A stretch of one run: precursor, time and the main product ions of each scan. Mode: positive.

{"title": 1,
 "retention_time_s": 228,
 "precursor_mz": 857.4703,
 "mz": [183.080, 215.123, 295.148, 411.261, 417.156, 433.218, 437.291, 452.232, 465.249, 479.269, 535.238, 669.362, 836.494, 853.469, 853.527, 854.496, 855.491, 857.473],
 "intensity": [1, 2, 1, 1, 1, 1, 1, 1, 1, 1, 1, 1, 2, 2, 4, 2, 2, 100]}

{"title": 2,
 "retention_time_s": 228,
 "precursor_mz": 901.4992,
 "mz": [171.094, 198.092, 215.128, 307.165, 356.188, 466.304, 473.234, 574.210, 713.394, 880.518, 897.446, 897.538, 897.604, 898.480, 898.551, 899.497, 899.568, 901.497],
 "intensity": [1, 1, 3, 1, 1, 1, 1, 1, 3, 1, 3, 4, 1, 1, 2, 2, 1, 100]}

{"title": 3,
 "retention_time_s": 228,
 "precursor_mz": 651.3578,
 "mz": [184.070, 197.051, 215.127, 251.080, 267.098, 271.104, 337.183, 367.219, 490.167, 538.282, 542.180, 613.367, 617.363, 635.324, 648.331, 648.383, 649.344, 651.357],
 "intensity": [4, 3, 3, 4, 2, 2, 5, 2, 3, 3, 2, 3, 3, 3, 4, 3, 8, 100]}

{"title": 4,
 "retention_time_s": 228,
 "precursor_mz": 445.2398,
 "mz": [89.059, 102.070, 107.090, 139.049, 143.069, 149.096, 161.095, 163.109, 165.087, 190.055, 203.109, 215.128, 219.103, 296.152, 425.243, 443.182, 443.236, 445.238],
 "intensity": [3, 4, 3, 3, 5, 4, 4, 4, 3, 3, 4, 4, 3, 4, 3, 5, 5, 100]}

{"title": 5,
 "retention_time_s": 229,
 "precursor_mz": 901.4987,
 "mz": [133.086, 188.115, 215.127, 259.151, 301.099, 303.176, 347.157, 361.194, 541.237, 641.328, 713.381, 723.239, 896.552, 897.547, 898.489, 898.560, 899.449, 901.498],
 "intensity": [1, 1, 2, 1, 1, 1, 1, 1, 1, 1, 1, 1, 1, 3, 1, 2, 1, 100]}

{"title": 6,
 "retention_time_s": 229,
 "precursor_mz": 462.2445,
 "mz": [89.060, 163.026, 189.108, 215.125, 216.135, 251.080, 255.118, 269.138, 271.132, 347.207, 374.187, 420.229, 442.249, 442.748, 459.257, 459.738, 460.262, 462.244],
 "intensity": [8, 10, 7, 18, 6, 6, 8, 10, 6, 6, 7, 6, 8, 8, 72, 10, 34, 100]}

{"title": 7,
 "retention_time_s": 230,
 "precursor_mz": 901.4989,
 "mz": [125.098, 215.130, 216.130, 295.087, 304.177, 316.134, 449.248, 452.266, 713.401, 880.524, 881.532, 897.430, 897.483, 897.544, 898.463, 898.542, 899.537, 901.497],
 "intensity": [1, 2, 1, 1, 1, 1, 1, 1, 1, 1, 1, 1, 1, 5, 1, 1, 2, 100]}

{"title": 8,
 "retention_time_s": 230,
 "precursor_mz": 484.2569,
 "mz": [89.060, 133.085, 209.116, 215.128, 233.076, 241.140, 253.112, 360.149, 361.176, 391.221, 405.214, 464.260, 464.765, 481.202, 481.242, 481.753, 482.246, 484.257],
 "intensity": [8, 9, 6, 13, 6, 6, 5, 4, 4, 4, 4, 13, 10, 9, 18, 17, 12, 100]}

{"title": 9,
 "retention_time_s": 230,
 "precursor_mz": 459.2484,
 "mz": [80.057, 89.062, 124.082, 133.084, 177.115, 181.083, 185.117, 189.111, 215.127, 216.131, 251.085, 255.127, 308.166, 321.154, 339.166, 441.182, 442.251, 457.236],
 "intensity": [19, 30, 26, 74, 16, 24, 23, 37, 100, 21, 13, 14, 14, 14, 17, 15, 74, 24]}

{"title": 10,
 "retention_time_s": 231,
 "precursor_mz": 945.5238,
 "mz": [167.072, 177.088, 215.129, 234.094, 242.083, 259.158, 287.134, 303.168, 466.254, 515.164, 539.255, 757.413, 758.434, 941.497, 941.556, 943.476, 943.531, 945.522],
 "intensity": [2, 1, 1, 1, 1, 1, 1, 2, 1, 1, 1, 2, 1, 2, 4, 1, 2, 100]}

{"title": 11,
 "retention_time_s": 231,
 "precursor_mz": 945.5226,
 "mz": [131.049, 133.085, 198.063, 198.126, 215.127, 259.154, 359.153, 499.271, 503.253, 549.291, 941.414, 941.496, 941.574, 942.480, 942.567, 943.500, 943.585, 945.522],
 "intensity": [2, 2, 1, 1, 1, 2, 1, 1, 1, 1, 1, 2, 5, 1, 2, 2, 2, 100]}

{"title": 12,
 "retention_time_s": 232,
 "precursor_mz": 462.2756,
 "mz": [89.060, 95.086, 121.074, 125.095, 133.087, 134.086, 143.103, 153.092, 171.101, 177.113, 199.133, 215.126, 216.124, 259.144, 347.196, 453.269, 459.252, 460.258],
 "intensity": [40, 16, 35, 15, 30, 14, 19, 16, 20, 25, 60, 100, 13, 14, 18, 23, 46, 71]}

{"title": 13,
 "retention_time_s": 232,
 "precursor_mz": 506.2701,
 "mz": [89.059, 125.098, 133.085, 141.093, 163.122, 181.035, 199.135, 215.127, 303.181, 343.167, 407.204, 464.261, 486.274, 486.778, 503.275, 503.760, 504.288, 506.270],
 "intensity": [12, 4, 15, 4, 4, 4, 5, 19, 5, 4, 4, 4, 12, 8, 72, 18, 31, 100]}

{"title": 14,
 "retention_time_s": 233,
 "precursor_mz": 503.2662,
 "mz": [133.085, 171.105, 187.110, 189.111, 197.117, 199.132, 215.128, 259.155, 277.098, 347.205, 426.228, 433.242, 464.253, 486.271, 486.776, 495.282, 500.276, 501.271],
 "intensity": [35, 18, 17, 36, 31, 17, 100, 25, 16, 28, 19, 17, 24, 78, 24, 21, 18, 51]}

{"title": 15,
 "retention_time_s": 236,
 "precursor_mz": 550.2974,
 "mz": [89.061, 121.075, 133.085, 177.111, 189.110, 199.134, 215.128, 216.131, 259.152, 376.208, 530.293, 530.802, 531.304, 547.300, 547.786, 548.304, 548.787, 550.297],
 "intensity": [6, 2, 7, 5, 3, 5, 26, 3, 3, 2, 11, 8, 4, 37, 10, 15, 4, 100]}

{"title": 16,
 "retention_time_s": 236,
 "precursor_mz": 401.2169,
 "mz": [100.103, 111.082, 123.044, 124.078, 125.095, 151.077, 179.096, 189.115, 193.126, 199.124, 213.104, 215.121, 224.074, 242.048, 272.116, 399.102, 399.201, 401.212],
 "intensity": [10, 24, 17, 17, 23, 11, 13, 13, 10, 10, 10, 11, 14, 12, 25, 12, 24, 100]}

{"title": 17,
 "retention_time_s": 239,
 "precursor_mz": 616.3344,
 "mz": [151.039, 177.106, 215.127, 243.938, 245.932, 285.948, 287.945, 289.942, 313.092, 393.971, 540.008, 558.017, 596.346, 596.837, 613.318, 613.828, 614.328, 616.336],
 "intensity": [19, 13, 18, 10, 14, 11, 10, 15, 11, 11, 26, 11, 12, 17, 12, 20, 12, 100]}

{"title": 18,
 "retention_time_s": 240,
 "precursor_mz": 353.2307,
 "mz": [89.063, 123.042, 143.112, 151.102, 187.115, 204.152, 215.129, 227.156, 233.084, 250.109, 281.138, 308.194, 323.086, 333.212, 336.236, 351.181, 351.215, 353.230],
 "intensity": [2, 2, 2, 2, 2, 2, 2, 2, 2, 3, 2, 2, 3, 2, 2, 3, 17, 100]}

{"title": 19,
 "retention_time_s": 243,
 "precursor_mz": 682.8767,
 "mz": [149.099, 149.130, 181.050, 189.113, 273.143, 293.222, 345.161, 353.226, 387.203, 613.345, 662.381, 679.389, 679.845, 679.894, 680.394, 680.883, 681.345, 682.877],
 "intensity": [13, 13, 12, 11, 13, 10, 13, 41, 11, 12, 29, 100, 12, 22, 75, 16, 19, 71]}

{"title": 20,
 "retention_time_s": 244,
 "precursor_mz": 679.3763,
 "mz": [89.062, 133.080, 185.039, 199.134, 215.127, 219.100, 243.088, 307.151, 349.194, 351.210, 352.216, 353.219, 437.226, 659.324, 662.375, 676.391, 677.386, 679.373],
 "intensity": [23, 31, 13, 21, 37, 16, 13, 13, 21, 13, 15, 25, 18, 14, 16, 14, 66, 100]}

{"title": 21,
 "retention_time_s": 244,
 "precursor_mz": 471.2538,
 "mz": [79.057, 121.098, 193.115, 199.128, 208.145, 213.109, 222.118, 227.130, 229.134, 279.160, 384.185, 417.268, 433.237, 435.293, 453.247, 469.181, 469.239, 471.258],
 "intensity": [13, 17, 14, 14, 11, 12, 13, 13, 13, 14, 12, 13, 12, 12, 13, 11, 100, 51]}

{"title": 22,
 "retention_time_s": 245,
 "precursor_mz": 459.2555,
 "mz": [119.087, 135.116, 141.093, 163.113, 191.108, 287.173, 309.211, 368.212, 423.229, 425.252, 442.247, 443.259, 443.289, 456.751, 457.189, 457.234, 457.259, 459.256],
 "intensity": [6, 4, 4, 5, 9, 4, 5, 4, 5, 7, 5, 7, 4, 4, 4, 9, 11, 100]}

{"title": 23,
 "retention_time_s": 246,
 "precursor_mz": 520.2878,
 "mz": [119.087, 133.087, 143.116, 173.122, 191.107, 199.133, 215.127, 226.114, 229.164, 241.142, 355.198, 389.247, 502.330, 503.279, 517.273, 517.774, 518.276, 520.285],
 "intensity": [13, 14, 11, 11, 8, 27, 19, 8, 11, 10, 9, 10, 10, 11, 41, 17, 22, 100]}

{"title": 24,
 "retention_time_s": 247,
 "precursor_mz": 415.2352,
 "mz": [97.103, 99.079, 121.103, 125.095, 154.061, 157.125, 171.110, 189.112, 211.146, 227.129, 245.140, 275.147, 325.112, 377.272, 379.251, 397.218, 413.138, 413.265],
 "intensity": [56, 20, 25, 77, 20, 22, 42, 100, 26, 31, 40, 30, 20, 24, 20, 22, 23, 34]}

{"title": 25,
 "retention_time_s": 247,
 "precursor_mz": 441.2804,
 "mz": [85.071, 99.043, 123.047, 169.081, 170.127, 173.096, 185.122, 229.080, 229.147, 256.168, 285.013, 297.066, 346.143, 387.250, 403.142, 405.231, 439.232, 441.284],
 "intensity": [5, 5, 5, 6, 6, 6, 6, 8, 9, 6, 10, 6, 6, 7, 6, 8, 20, 100]}

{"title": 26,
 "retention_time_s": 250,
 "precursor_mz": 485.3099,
 "mz": [89.058, 95.086, 121.067, 123.042, 125.097, 165.090, 213.148, 229.139, 245.137, 263.077, 299.154, 334.168, 353.203, 379.689, 449.300, 483.146, 483.263, 485.312],
 "intensity": [3, 3, 4, 4, 4, 2, 3, 2, 5, 3, 3, 2, 2, 2, 3, 3, 11, 100]}

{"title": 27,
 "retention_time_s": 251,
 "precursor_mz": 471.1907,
 "mz": [97.064, 125.098, 133.089, 151.115, 165.092, 170.065, 209.047, 227.060, 227.130, 245.067, 245.136, 259.088, 263.078, 269.145, 291.195, 301.102, 468.255, 471.191],
 "intensity": [7, 14, 8, 7, 10, 8, 8, 17, 15, 28, 10, 8, 13, 9, 14, 15, 11, 100]}

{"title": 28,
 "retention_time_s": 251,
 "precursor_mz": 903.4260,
 "mz": [227.056, 245.067, 245.136, 246.070, 259.087, 263.078, 283.087, 301.094, 319.105, 455.225, 471.189, 472.197, 473.194, 475.236, 475.266, 899.510, 900.533, 903.426],
 "intensity": [7, 11, 3, 2, 2, 10, 4, 13, 6, 4, 100, 24, 7, 2, 3, 5, 3, 8]}

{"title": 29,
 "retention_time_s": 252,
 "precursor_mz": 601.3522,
 "mz": [89.057, 107.049, 108.051, 133.065, 133.087, 147.081, 161.099, 175.114, 189.129, 190.129, 199.133, 283.168, 284.172, 285.179, 471.194, 598.326, 598.812, 599.310],
 "intensity": [2, 40, 3, 2, 6, 6, 2, 2, 11, 4, 5, 100, 19, 3, 3, 3, 2, 4]}

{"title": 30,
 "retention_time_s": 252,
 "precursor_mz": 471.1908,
 "mz": [157.122, 199.138, 201.076, 227.055, 227.126, 245.073, 246.073, 283.166, 289.095, 301.097, 319.101, 321.245, 341.691, 366.213, 419.276, 453.285, 469.269, 471.192],
 "intensity": [15, 12, 11, 25, 14, 34, 13, 14, 14, 16, 12, 22, 11, 12, 11, 13, 27, 100]}
